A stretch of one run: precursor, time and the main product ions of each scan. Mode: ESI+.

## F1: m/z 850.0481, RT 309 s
m/z 175.9916 [25]; 216.9529 [21]; 245.9348 [38]; 249.9021 [34]; 299.9251 [24]; 304.2865 [21]; 313.1290 [27]; 319.9286 [29]; 339.9432 [30]; 359.9469 [30]; 388.9824 [24]; 523.9560 [30]; 563.9628 [52]; 655.9683 [21]; 655.9927 [23]; 675.9790 [148]; 808.0043 [999]; 809.0061 [288]; 810.0167 [53]; 850.0484 [432].

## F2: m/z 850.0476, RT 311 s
m/z 175.9883 [26]; 228.9089 [20]; 248.9141 [46]; 319.9332 [26]; 359.9448 [31]; 431.9534 [31]; 471.9573 [29]; 523.9578 [29]; 543.9603 [36]; 563.9742 [49]; 583.9734 [32]; 655.9724 [25]; 675.9792 [122]; 676.9833 [38]; 693.9846 [23]; 695.9993 [29]; 807.9995 [999]; 809.0033 [168]; 810.0129 [37]; 850.0473 [269].

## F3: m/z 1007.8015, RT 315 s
m/z 268.2635 [999]; 269.2666 [167]; 270.2678 [21]; 371.3268 [601]; 372.3324 [119]; 373.3360 [27]; 393.3061 [24]; 741.6503 [419]; 742.6530 [147]; 743.6597 [53].

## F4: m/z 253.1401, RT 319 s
m/z 147.1182 [139]; 159.1382 [164]; 165.1268 [114]; 167.1024 [95]; 199.0024 [220]; 235.1398 [106]; 237.1925 [195]; 253.1384 [999].

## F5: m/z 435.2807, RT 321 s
m/z 83.0504 [401]; 105.0711 [212]; 107.0881 [286]; 109.0618 [212]; 114.0750 [264]; 141.0563 [252]; 165.1295 [215]; 191.1020 [234]; 201.1368 [286]; 207.1014 [249]; 209.1452 [342]; 271.1719 [227]; 275.1979 [227]; 305.1366 [279]; 306.2057 [249]; 351.1484 [342]; 357.1994 [241]; 383.2676 [234]; 413.1418 [212]; 433.2220 [453]; 433.2693 [513]; 435.2780 [999].

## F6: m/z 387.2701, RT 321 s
m/z 95.0930 [49]; 167.1014 [49]; 183.1092 [49]; 189.0768 [67]; 193.1324 [48]; 201.1588 [55]; 207.1752 [50]; 239.0398 [55]; 279.2336 [125]; 281.2070 [81]; 289.2288 [59]; 295.1896 [53]; 321.0786 [57]; 332.3087 [53]; 354.2619 [50]; 370.2579 [84]; 371.2356 [57]; 371.2755 [50]; 377.2404 [50]; 385.2496 [57]; 385.3846 [48]; 387.2711 [999].

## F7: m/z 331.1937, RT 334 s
m/z 93.0711 [162]; 106.0540 [275]; 109.0997 [241]; 111.1137 [279]; 113.0979 [375]; 115.0373 [329]; 117.0674 [237]; 149.0658 [229]; 223.1540 [225]; 243.1701 [304]; 247.1627 [200]; 253.2075 [870]; 268.2676 [346]; 269.2603 [200]; 278.2466 [204]; 293.2080 [237]; 311.2463 [229]; 312.2039 [241]; 313.1872 [999]; 329.2032 [196]; 329.3241 [204]; 331.1957 [575].

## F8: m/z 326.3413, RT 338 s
m/z 95.0877 [40]; 96.0310 [32]; 99.0821 [32]; 107.0907 [40]; 109.1003 [44]; 117.0558 [78]; 139.0751 [60]; 147.1169 [28]; 163.0771 [31]; 171.1203 [55]; 173.1512 [50]; 213.1676 [38]; 219.1320 [32]; 235.2030 [94]; 291.1677 [47]; 295.2151 [28]; 303.1608 [32]; 305.1626 [33]; 307.2669 [33]; 309.1395 [37]; 309.2169 [28]; 326.3429 [999].

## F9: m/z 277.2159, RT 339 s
m/z 81.0693 [76]; 83.0843 [85]; 93.0676 [89]; 110.0764 [137]; 118.0750 [98]; 121.0995 [89]; 145.1059 [60]; 149.1340 [73]; 151.1127 [82]; 161.0994 [77]; 167.1053 [80]; 173.1372 [95]; 178.1683 [93]; 179.1329 [77]; 185.1212 [70]; 187.1477 [70]; 192.1385 [61]; 199.1470 [79]; 199.1747 [91]; 218.1517 [108]; 259.1996 [67]; 277.2140 [999].

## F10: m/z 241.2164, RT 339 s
m/z 81.0713 [375]; 85.0984 [369]; 97.0618 [820]; 107.0770 [375]; 109.1024 [624]; 115.1047 [274]; 121.1064 [318]; 125.0972 [420]; 126.1041 [344]; 151.1474 [318]; 165.1338 [344]; 167.1452 [293]; 171.1286 [255]; 181.1208 [324]; 205.1952 [554]; 223.1321 [242]; 223.1661 [395]; 223.2026 [999]; 224.1334 [235]; 224.1709 [274]; 224.2010 [159]; 224.2127 [242].

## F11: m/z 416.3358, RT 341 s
m/z 85.0303 [147]; 110.0794 [90]; 114.0926 [57]; 133.0645 [76]; 135.0830 [64]; 160.0945 [87]; 173.1186 [52]; 199.1701 [62]; 213.2242 [62]; 229.1276 [51]; 229.1664 [53]; 253.1897 [51]; 286.1967 [60]; 303.1879 [73]; 319.1308 [84]; 357.2718 [53]; 365.2656 [75]; 377.2354 [53]; 412.1951 [54]; 414.2399 [61]; 414.3222 [56]; 416.3404 [999].

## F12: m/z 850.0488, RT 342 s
m/z 125.0586 [46]; 250.9130 [69]; 320.9127 [60]; 339.9366 [52]; 348.1316 [44]; 411.9377 [55]; 427.2349 [45]; 429.9403 [46]; 447.2640 [44]; 501.0024 [81]; 517.2502 [51]; 533.3581 [63]; 565.9632 [46]; 675.9816 [187]; 694.0134 [45]; 808.0058 [999]; 809.0063 [233]; 846.4782 [49]; 847.4252 [53]; 847.4976 [65]; 848.4639 [62]; 850.0435 [431].

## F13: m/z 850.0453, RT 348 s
m/z 175.9881 [28]; 227.9260 [31]; 241.1397 [21]; 245.9401 [34]; 247.9319 [35]; 248.9157 [25]; 297.2379 [30]; 299.9232 [25]; 341.2606 [23]; 431.9502 [29]; 543.9600 [57]; 563.9622 [44]; 563.9943 [39]; 635.9735 [23]; 675.9871 [136]; 767.5079 [29]; 767.5416 [31]; 807.9995 [999]; 809.0007 [232]; 810.0143 [27]; 847.5195 [22]; 850.0472 [302].

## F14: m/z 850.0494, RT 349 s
m/z 165.0889 [38]; 227.9285 [39]; 248.9182 [77]; 297.3053 [36]; 299.9241 [52]; 319.9356 [30]; 339.9346 [60]; 341.2675 [61]; 373.2033 [77]; 400.3592 [31]; 421.2226 [49]; 443.2030 [38]; 453.2872 [35]; 472.9433 [32]; 543.9650 [64]; 563.9726 [40]; 675.9882 [63]; 767.5147 [47]; 808.0054 [999]; 809.0040 [108]; 809.9841 [31]; 850.0422 [262].

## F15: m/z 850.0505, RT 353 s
m/z 236.9676 [40]; 237.9455 [23]; 245.9386 [34]; 246.9169 [38]; 250.9116 [24]; 299.9293 [32]; 319.9361 [39]; 348.9788 [29]; 385.2946 [92]; 386.2973 [35]; 431.9450 [50]; 451.9606 [27]; 466.2365 [30]; 543.9637 [48]; 563.9805 [62]; 635.9752 [36]; 655.9705 [32]; 675.9941 [152]; 767.5087 [59]; 808.0019 [999]; 809.0035 [218]; 850.0485 [332].

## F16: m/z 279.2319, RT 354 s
m/z 81.0712 [62]; 93.0714 [57]; 95.0846 [310]; 96.0910 [36]; 97.0940 [37]; 109.1043 [90]; 121.1055 [109]; 122.1083 [72]; 123.1143 [100]; 133.1043 [47]; 137.0955 [59]; 137.1339 [132]; 151.1545 [50]; 179.1557 [35]; 181.1224 [37]; 195.1385 [120]; 209.1542 [109]; 223.1654 [47]; 238.1905 [45]; 243.2094 [54]; 277.2141 [131]; 279.2298 [999].

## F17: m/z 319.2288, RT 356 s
m/z 93.0352 [35]; 93.0699 [32]; 97.0632 [47]; 97.0980 [32]; 109.1001 [40]; 133.1039 [30]; 145.0765 [42]; 189.1650 [32]; 209.1499 [34]; 221.1775 [37]; 231.1400 [35]; 243.2059 [37]; 245.2017 [37]; 256.1938 [49]; 267.1293 [35]; 273.1458 [30]; 273.1890 [773]; 274.1933 [157]; 299.1985 [76]; 301.2141 [157]; 302.2066 [43]; 319.2274 [999].

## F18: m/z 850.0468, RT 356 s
m/z 177.1154 [22]; 236.9649 [49]; 245.9316 [21]; 248.9179 [30]; 254.9698 [48]; 385.2932 [133]; 386.3275 [31]; 431.9538 [63]; 451.9508 [30]; 460.9914 [27]; 543.9604 [63]; 563.9778 [21]; 636.0255 [21]; 655.9894 [27]; 675.9789 [93]; 676.9994 [26]; 693.9936 [25]; 808.0016 [999]; 809.0026 [244]; 810.0067 [38]; 847.5400 [31]; 850.0483 [381].

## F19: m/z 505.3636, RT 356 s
m/z 93.0671 [59]; 125.0593 [53]; 143.1086 [92]; 177.1154 [59]; 179.1483 [48]; 185.1409 [54]; 191.0933 [48]; 195.1237 [76]; 251.1375 [49]; 293.2111 [81]; 311.2561 [49]; 322.3109 [999]; 323.3137 [202]; 324.3181 [65]; 335.2270 [61]; 363.3117 [466]; 364.3172 [127]; 458.1609 [57]; 489.3552 [56]; 503.2900 [48]; 503.3188 [51]; 505.3648 [713].

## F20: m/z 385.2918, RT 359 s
m/z 85.0275 [132]; 106.0882 [51]; 115.0731 [54]; 133.0638 [56]; 162.0906 [53]; 171.1055 [64]; 205.1944 [68]; 223.2070 [59]; 237.2115 [44]; 244.2217 [52]; 249.1930 [43]; 271.2322 [54]; 292.3023 [55]; 327.2456 [56]; 347.1867 [58]; 349.2405 [52]; 366.2655 [55]; 367.1817 [57]; 371.2416 [82]; 383.2490 [50]; 383.2816 [47]; 385.2904 [999].

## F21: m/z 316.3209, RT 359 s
m/z 135.1183 [188]; 149.0609 [996]; 150.0643 [294]; 153.0881 [177]; 171.1188 [152]; 175.0949 [156]; 226.2166 [248]; 233.7370 [50]; 239.1981 [213]; 256.2404 [220]; 268.3007 [464]; 269.2976 [227]; 279.2318 [276]; 280.3019 [365]; 281.3081 [110]; 298.3157 [545]; 299.2015 [209]; 299.3577 [220]; 314.2682 [174]; 316.3180 [999].

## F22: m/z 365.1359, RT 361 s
m/z 107.0721 [80]; 109.0613 [87]; 126.0224 [98]; 133.0849 [105]; 149.1300 [54]; 169.2020 [80]; 170.2021 [113]; 175.0914 [73]; 195.1258 [102]; 196.1210 [68]; 257.2593 [66]; 263.1622 [61]; 327.2672 [75]; 345.2332 [66]; 348.1630 [113]; 349.2308 [93]; 349.2715 [59]; 362.1970 [81]; 363.2061 [56]; 363.2488 [66]; 363.3045 [151]; 365.1400 [999].

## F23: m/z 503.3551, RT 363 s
m/z 133.0910 [10]; 177.1093 [15]; 187.1071 [7]; 195.1236 [18]; 208.1542 [7]; 239.1503 [13]; 257.2502 [9]; 311.2532 [7]; 313.2122 [9]; 313.2623 [7]; 323.2475 [9]; 345.1984 [8]; 347.2127 [8]; 363.3000 [8]; 407.3365 [118]; 408.3372 [34]; 424.3639 [105]; 425.3620 [17]; 441.1519 [7]; 487.2851 [9]; 501.3405 [7]; 503.3557 [999].

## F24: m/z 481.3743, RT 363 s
m/z 109.0643 [79]; 115.1132 [324]; 116.1177 [138]; 117.0880 [115]; 139.1121 [39]; 151.1194 [40]; 165.1306 [38]; 173.1543 [999]; 174.1578 [123]; 175.1308 [104]; 191.1400 [40]; 201.1251 [58]; 221.1158 [39]; 231.1977 [202]; 234.1817 [63]; 249.2124 [47]; 251.1860 [56]; 261.2149 [40]; 280.2320 [40]; 289.2302 [80]; 401.2670 [49]; 481.3725 [216].

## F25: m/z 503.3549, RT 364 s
m/z 107.0870 [23]; 109.1032 [13]; 124.9883 [6]; 177.0872 [7]; 191.1363 [6]; 239.1496 [17]; 240.1642 [6]; 275.2072 [7]; 299.2166 [6]; 363.3138 [13]; 403.2112 [6]; 407.3350 [115]; 408.3422 [20]; 424.3625 [95]; 425.3671 [18]; 426.3774 [6]; 461.1680 [6]; 483.2894 [7]; 500.3877 [6]; 501.2767 [11]; 501.3197 [17]; 503.3557 [999].

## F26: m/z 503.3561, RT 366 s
m/z 113.1352 [32]; 133.0864 [100]; 150.1350 [27]; 157.0872 [19]; 177.1105 [44]; 189.0845 [21]; 195.1290 [30]; 209.1178 [21]; 239.1493 [103]; 245.1393 [21]; 257.2469 [25]; 363.3144 [26]; 407.3382 [722]; 408.3423 [249]; 409.3427 [39]; 424.3632 [657]; 425.3747 [89]; 497.2248 [19]; 501.2803 [20]; 501.3159 [37]; 501.3879 [19]; 503.3557 [999].

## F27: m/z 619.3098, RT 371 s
m/z 133.0874 [16]; 177.1131 [21]; 204.9733 [7]; 221.1426 [10]; 239.0884 [13]; 248.9165 [8]; 265.1076 [7]; 283.1814 [7]; 321.2397 [24]; 322.2438 [7]; 345.2954 [6]; 371.2262 [8]; 499.3604 [92]; 500.3643 [35]; 515.3596 [10]; 539.3519 [16]; 539.4153 [64]; 540.0073 [6]; 540.3628 [6]; 540.4172 [17]; 617.3476 [10]; 619.3105 [999].

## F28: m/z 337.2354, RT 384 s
m/z 85.0991 [51]; 97.1052 [38]; 113.1306 [37]; 127.1557 [37]; 133.0838 [29]; 154.0979 [44]; 156.1409 [41]; 168.0804 [28]; 169.1253 [57]; 177.1274 [41]; 189.1088 [35]; 197.2273 [40]; 207.1381 [26]; 263.2406 [35]; 277.1771 [29]; 291.1950 [132]; 293.2000 [28]; 296.2175 [37]; 313.1471 [31]; 320.2982 [43]; 335.2045 [53]; 337.2377 [999].

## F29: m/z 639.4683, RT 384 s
m/z 99.0788 [95]; 115.0739 [153]; 117.0920 [109]; 157.1222 [508]; 175.1363 [213]; 184.0733 [999]; 191.0657 [99]; 207.1420 [85]; 215.1629 [620]; 233.1782 [128]; 253.1605 [93]; 266.2579 [108]; 273.2038 [122]; 279.1265 [106]; 291.2134 [88]; 297.2451 [99]; 323.2680 [108]; 345.2436 [124]; 423.3296 [108]; 467.3002 [88]; 620.4081 [88]; 637.4233 [166].

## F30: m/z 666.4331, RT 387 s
m/z 86.0980 [32]; 165.0623 [35]; 179.1129 [30]; 184.0737 [999]; 185.0745 [58]; 265.2534 [27]; 269.2456 [30]; 308.1599 [27]; 310.2495 [29]; 323.2534 [52]; 324.2559 [82]; 337.1898 [33]; 353.1696 [34]; 363.2564 [72]; 365.1368 [88]; 367.2062 [33]; 496.3352 [28]; 523.2797 [30]; 663.4563 [46]; 663.4794 [46]; 664.4537 [52]; 666.4287 [530].

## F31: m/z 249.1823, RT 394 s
m/z 124.0842 [62]; 133.0992 [160]; 137.1349 [136]; 173.1361 [93]; 209.1990 [132]; 231.1077 [76]; 233.1848 [109]; 249.1804 [999].

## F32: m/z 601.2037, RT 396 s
m/z 159.1451 [21]; 177.1015 [30]; 190.1023 [25]; 208.1502 [21]; 232.1990 [22]; 233.0758 [166]; 239.1609 [21]; 261.1136 [48]; 267.1838 [20]; 283.1023 [20]; 301.2224 [20]; 301.2720 [20]; 321.2386 [20]; 326.2225 [21]; 349.9680 [30]; 381.0970 [149]; 382.0907 [26]; 415.2912 [29]; 479.1677 [72]; 597.4493 [48]; 599.3632 [73]; 601.2048 [999].

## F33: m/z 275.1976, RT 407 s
m/z 105.0722 [125]; 141.1640 [149]; 162.1396 [100]; 180.0632 [52]; 257.2260 [109]; 272.0141 [62]; 273.2396 [30]; 275.1946 [999].

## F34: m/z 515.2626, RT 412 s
m/z 101.1009 [12]; 105.0718 [10]; 177.0921 [10]; 184.1368 [10]; 231.2183 [12]; 233.1555 [12]; 239.1524 [12]; 289.1795 [29]; 333.2453 [12]; 391.2818 [21]; 395.3106 [31]; 396.3208 [14]; 397.2696 [19]; 399.2866 [15]; 435.3639 [20]; 436.3114 [14]; 453.3366 [20]; 481.3256 [11]; 512.4008 [12]; 513.2255 [13]; 513.3567 [302]; 515.2624 [999].

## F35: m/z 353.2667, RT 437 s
m/z 83.0884 [765]; 116.0680 [516]; 162.0661 [491]; 179.1644 [282]; 185.0855 [427]; 189.0054 [451]; 191.1764 [572]; 209.0781 [612]; 235.0467 [363]; 237.2184 [330]; 263.2399 [379]; 292.1561 [330]; 311.1538 [403]; 313.1800 [999]; 324.3121 [234]; 328.2691 [371]; 331.1823 [322]; 331.3052 [516]; 337.1620 [306]; 351.1898 [395]; 351.2166 [572]; 351.2821 [532].

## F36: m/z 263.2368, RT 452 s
m/z 95.0850 [285]; 119.0886 [129]; 147.1143 [84]; 150.1301 [86]; 176.0893 [74]; 189.1261 [88]; 189.1491 [66]; 203.0913 [44]; 252.2563 [24]; 259.1126 [96]; 263.2402 [999].

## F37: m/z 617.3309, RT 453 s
m/z 167.1094 [5]; 229.1949 [6]; 239.0917 [12]; 265.1021 [10]; 290.1611 [6]; 317.1695 [10]; 318.1819 [7]; 413.3395 [6]; 453.3668 [6]; 497.3778 [77]; 498.3887 [33]; 513.3852 [8]; 514.3752 [6]; 537.3740 [16]; 537.4353 [16]; 538.3781 [7]; 538.4420 [5]; 614.4138 [7]; 615.4229 [44]; 617.3293 [999].

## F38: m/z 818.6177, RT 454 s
m/z 87.0456 [13]; 89.0612 [35]; 97.1027 [13]; 114.1389 [16]; 117.0923 [18]; 133.0861 [108]; 175.0960 [29]; 177.1119 [101]; 211.2451 [33]; 221.1434 [17]; 223.1481 [12]; 265.1640 [14]; 299.2924 [29]; 343.3183 [16]; 757.5658 [44]; 758.5852 [13]; 801.5889 [58]; 802.5955 [15]; 815.5068 [21]; 815.5936 [12]; 816.5411 [17]; 818.6184 [999].

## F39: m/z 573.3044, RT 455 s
m/z 133.0877 [59]; 191.1446 [59]; 211.1418 [70]; 217.1170 [67]; 226.2231 [64]; 257.0691 [72]; 266.2459 [149]; 284.2545 [96]; 299.2954 [59]; 312.2483 [130]; 330.2599 [97]; 331.2795 [166]; 453.3578 [61]; 493.4060 [503]; 494.4048 [90]; 518.4498 [62]; 554.4722 [378]; 555.4807 [177]; 556.4818 [87]; 571.3947 [138]; 571.5425 [93]; 573.3046 [999].

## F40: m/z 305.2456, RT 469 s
m/z 169.0962 [74]; 185.1294 [57]; 204.0362 [78]; 217.1193 [35]; 226.1504 [57]; 277.1571 [54]; 289.1366 [43]; 305.2427 [999].

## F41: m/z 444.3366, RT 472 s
m/z 101.0982 [35]; 115.0748 [40]; 115.1131 [439]; 116.1151 [42]; 117.0915 [999]; 118.0939 [121]; 119.0965 [34]; 157.1218 [47]; 159.1367 [59]; 173.1526 [261]; 174.1589 [58]; 175.1327 [694]; 176.1363 [71]; 233.1742 [415]; 234.1799 [59]; 291.2176 [180]; 292.2231 [52]; 349.2580 [52]; 407.3006 [34]; 427.3615 [49]; 441.3605 [36]; 442.3578 [54].

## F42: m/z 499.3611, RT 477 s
m/z 153.0582 [11]; 159.1172 [15]; 175.1575 [8]; 217.1468 [8]; 244.1832 [10]; 249.1886 [8]; 255.1218 [9]; 381.2755 [85]; 382.2792 [39]; 396.2929 [11]; 407.2826 [8]; 414.3134 [8]; 420.3741 [7]; 421.3058 [8]; 424.3020 [11]; 439.3200 [26]; 440.3255 [10]; 441.3596 [11]; 442.3636 [8]; 467.3792 [8]; 497.3604 [114]; 499.3601 [999].

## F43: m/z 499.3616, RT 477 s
m/z 187.1025 [17]; 204.1104 [19]; 207.1040 [17]; 271.1177 [16]; 303.2019 [16]; 331.2628 [14]; 355.2669 [17]; 381.2807 [102]; 382.2832 [121]; 407.3575 [16]; 423.2935 [28]; 424.2926 [35]; 427.2401 [15]; 439.3247 [70]; 440.3057 [17]; 478.3924 [19]; 480.4520 [25]; 481.3580 [21]; 481.3883 [22]; 497.2526 [23]; 497.3574 [343]; 499.3592 [999].

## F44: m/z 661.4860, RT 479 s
m/z 118.0909 [41]; 124.1256 [42]; 125.0951 [38]; 165.0986 [35]; 175.1415 [41]; 191.1848 [33]; 199.0972 [61]; 223.1317 [33]; 227.1271 [69]; 229.1507 [35]; 233.1747 [39]; 251.0294 [33]; 273.1889 [51]; 291.2275 [50]; 306.2372 [37]; 347.1769 [33]; 353.2397 [43]; 409.2293 [33]; 467.3890 [33]; 509.3902 [34]; 659.4611 [124]; 661.4860 [999].

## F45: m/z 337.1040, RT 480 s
m/z 83.0853 [95]; 111.1214 [34]; 165.1310 [42]; 186.1907 [32]; 209.1917 [41]; 213.1940 [61]; 227.1944 [32]; 252.2316 [32]; 261.2573 [50]; 265.2580 [41]; 293.2515 [40]; 297.2831 [68]; 298.3073 [74]; 301.2905 [25]; 304.2991 [23]; 319.2895 [74]; 320.3065 [32]; 321.2660 [43]; 335.1864 [38]; 335.2148 [48]; 337.1071 [999].

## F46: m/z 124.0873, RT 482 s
m/z 123.0909 [37]; 123.9716 [101]; 124.0409 [30]; 124.0873 [999].

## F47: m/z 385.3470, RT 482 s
m/z 97.0691 [180]; 98.1036 [203]; 102.0651 [206]; 109.0726 [183]; 123.1145 [315]; 137.1342 [177]; 151.1468 [162]; 152.1489 [215]; 191.1398 [221]; 226.2081 [186]; 257.2433 [192]; 271.2339 [159]; 275.1214 [165]; 323.2025 [162]; 324.3190 [186]; 338.3439 [489]; 367.3341 [342]; 368.3455 [307]; 368.3840 [248]; 383.2760 [304]; 383.3528 [233]; 385.3436 [999].

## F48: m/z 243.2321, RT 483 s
m/z 101.0615 [126]; 111.1183 [80]; 165.0876 [94]; 224.2067 [23]; 228.2096 [118]; 243.2294 [999].

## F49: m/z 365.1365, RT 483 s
m/z 95.0848 [71]; 137.0554 [42]; 149.0235 [38]; 221.0785 [47]; 225.1171 [87]; 277.2872 [37]; 307.1082 [63]; 349.2705 [43]; 363.1409 [83]; 363.2015 [69]; 363.2949 [166]; 365.1338 [999].

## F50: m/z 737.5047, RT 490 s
m/z 128.0660 [263]; 159.0921 [257]; 201.0919 [203]; 221.1527 [193]; 233.1879 [187]; 253.1581 [181]; 261.0403 [174]; 303.1578 [238]; 386.2908 [311]; 401.1942 [190]; 406.2358 [174]; 407.1701 [209]; 423.3614 [174]; 454.2755 [190]; 506.3608 [187]; 521.3047 [184]; 522.3679 [200]; 723.4490 [190]; 733.5462 [187]; 734.5418 [314]; 734.5845 [219]; 735.5048 [999].

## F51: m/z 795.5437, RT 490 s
m/z 83.0521 [162]; 101.0715 [248]; 144.0914 [239]; 163.1169 [212]; 166.1331 [221]; 171.1364 [183]; 178.1589 [171]; 199.1274 [209]; 211.1450 [239]; 227.1218 [209]; 235.2035 [242]; 237.1507 [183]; 337.1008 [189]; 337.1843 [192]; 394.1528 [177]; 429.2602 [168]; 455.2375 [203]; 467.3268 [165]; 478.3107 [212]; 792.5701 [256]; 793.5931 [197]; 795.5347 [999].

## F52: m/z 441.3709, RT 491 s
m/z 95.0873 [45]; 123.1167 [42]; 137.1335 [60]; 139.0392 [45]; 165.0813 [38]; 187.1525 [56]; 190.1730 [45]; 192.1799 [42]; 201.1703 [54]; 203.1044 [44]; 203.1764 [41]; 229.1411 [38]; 233.1882 [78]; 237.2211 [44]; 288.2545 [38]; 300.2379 [40]; 352.1241 [42]; 405.3465 [50]; 423.3425 [56]; 439.3398 [54]; 439.3805 [42]; 441.3688 [999].

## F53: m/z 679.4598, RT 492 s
m/z 102.0999 [75]; 111.0854 [77]; 115.0726 [80]; 117.0913 [235]; 118.0949 [150]; 133.0956 [75]; 167.1093 [76]; 170.1160 [73]; 173.1199 [80]; 175.1329 [209]; 233.1758 [142]; 249.1452 [104]; 259.1519 [92]; 262.1959 [95]; 291.2178 [102]; 311.2935 [110]; 340.2308 [74]; 485.3821 [89]; 675.3680 [101]; 676.3728 [999]; 677.3758 [690]; 677.4762 [226].

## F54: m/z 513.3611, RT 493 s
m/z 115.1111 [99]; 117.0924 [245]; 123.0428 [117]; 173.1532 [134]; 175.1333 [77]; 207.0682 [51]; 231.2014 [95]; 232.2008 [89]; 233.1716 [60]; 291.2221 [52]; 297.2205 [287]; 298.2238 [68]; 311.2401 [71]; 339.2274 [130]; 371.2465 [103]; 397.2745 [71]; 430.2828 [50]; 445.3137 [57]; 484.3536 [51]; 511.3453 [75]; 511.4439 [50]; 513.3672 [999].

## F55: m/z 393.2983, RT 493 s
m/z 123.0398 [55]; 236.0870 [82]; 249.2625 [54]; 253.1041 [30]; 267.2067 [61]; 279.1271 [62]; 289.2753 [45]; 307.1814 [42]; 320.2042 [75]; 337.1067 [47]; 377.2308 [50]; 391.3233 [126]; 393.2973 [999].

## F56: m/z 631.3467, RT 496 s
m/z 89.0607 [36]; 131.0714 [24]; 133.0882 [25]; 177.1135 [42]; 224.0636 [25]; 225.0461 [22]; 229.1258 [23]; 265.0989 [39]; 275.1241 [30]; 297.0913 [31]; 300.0553 [23]; 358.2821 [32]; 371.1002 [67]; 373.0961 [63]; 445.1297 [25]; 511.3878 [65]; 512.4000 [85]; 528.3990 [28]; 551.4619 [79]; 610.4836 [24]; 629.4511 [47]; 631.3455 [999].

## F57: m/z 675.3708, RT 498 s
m/z 160.1357 [25]; 163.1089 [24]; 171.1216 [24]; 175.1258 [37]; 177.1578 [28]; 189.0947 [30]; 235.0998 [25]; 280.2620 [32]; 297.2441 [28]; 358.2450 [26]; 365.2334 [25]; 371.2232 [52]; 403.2419 [28]; 419.2466 [43]; 448.2841 [25]; 544.3535 [28]; 555.4186 [104]; 595.4272 [30]; 595.4828 [53]; 596.4797 [65]; 673.4729 [75]; 675.3699 [999].

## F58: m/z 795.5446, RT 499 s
m/z 115.1163 [517]; 117.0884 [327]; 119.0822 [254]; 137.1305 [228]; 173.1278 [157]; 173.1499 [274]; 175.1337 [226]; 177.1069 [150]; 185.1178 [160]; 189.1170 [205]; 191.1555 [170]; 197.0798 [160]; 207.1307 [142]; 234.1668 [317]; 300.2690 [177]; 507.3316 [170]; 599.4286 [170]; 667.3146 [155]; 768.5090 [185]; 793.5265 [175]; 793.5711 [289]; 795.5402 [999].

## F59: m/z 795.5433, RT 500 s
m/z 115.0692 [146]; 115.1095 [122]; 118.0946 [114]; 143.1022 [118]; 149.0998 [120]; 173.1551 [299]; 192.1452 [116]; 193.1219 [118]; 230.2502 [162]; 233.1675 [118]; 263.2066 [193]; 291.1924 [138]; 291.2219 [122]; 327.1535 [114]; 351.2150 [130]; 387.3037 [130]; 791.5840 [148]; 792.5861 [242]; 793.5113 [118]; 793.5634 [240]; 793.6003 [173]; 795.5483 [999].

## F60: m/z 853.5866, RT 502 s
m/z 177.1209 [89]; 201.9608 [87]; 231.1160 [80]; 239.1463 [66]; 243.1357 [95]; 247.1435 [66]; 313.1694 [67]; 328.9463 [89]; 331.2055 [69]; 457.2350 [65]; 481.2780 [107]; 732.5200 [66]; 771.5811 [99]; 772.6345 [82]; 808.0061 [483]; 809.0143 [240]; 809.9954 [124]; 850.0576 [129]; 850.5503 [150]; 850.6340 [111]; 851.4754 [999]; 851.6010 [225].

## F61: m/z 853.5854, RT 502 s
m/z 89.0558 [46]; 196.1367 [31]; 239.0850 [31]; 243.1173 [32]; 295.2534 [40]; 323.2123 [36]; 345.9210 [32]; 358.2101 [32]; 465.3140 [40]; 598.3981 [42]; 675.9692 [34]; 731.5325 [90]; 732.5276 [87]; 771.5857 [46]; 772.5804 [37]; 808.0150 [202]; 809.0145 [128]; 850.0200 [43]; 851.0645 [53]; 851.4794 [999]; 851.5984 [69]; 853.5859 [57].

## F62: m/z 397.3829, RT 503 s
m/z 107.0849 [125]; 121.0983 [114]; 135.1162 [238]; 149.1338 [91]; 150.1380 [93]; 161.1350 [102]; 163.1111 [107]; 175.1505 [205]; 189.1675 [106]; 191.1863 [125]; 201.1663 [155]; 203.1795 [160]; 206.0841 [98]; 206.9811 [104]; 209.0763 [93]; 221.2275 [101]; 229.1960 [116]; 261.2679 [112]; 313.2896 [116]; 395.2437 [102]; 395.3713 [195]; 397.3808 [999].

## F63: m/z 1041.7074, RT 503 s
m/z 99.0429 [60]; 181.0862 [36]; 185.9831 [24]; 249.1179 [30]; 287.1878 [24]; 289.1485 [29]; 293.1704 [28]; 293.2093 [24]; 564.3833 [25]; 595.2669 [31]; 596.4136 [24]; 612.4213 [24]; 644.4008 [25]; 645.5406 [24]; 669.4719 [30]; 694.3812 [36]; 807.4418 [26]; 1038.6708 [40]; 1039.6782 [59]; 1039.7594 [25]; 1039.8076 [32]; 1041.7037 [999].

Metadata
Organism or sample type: Homo sapiens
MS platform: maXis
Preparation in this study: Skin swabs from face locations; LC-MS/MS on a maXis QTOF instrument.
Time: day 1, 0 hours after first use
Material: facial skin swab
Treatment: Colgate facial cleanser
Project: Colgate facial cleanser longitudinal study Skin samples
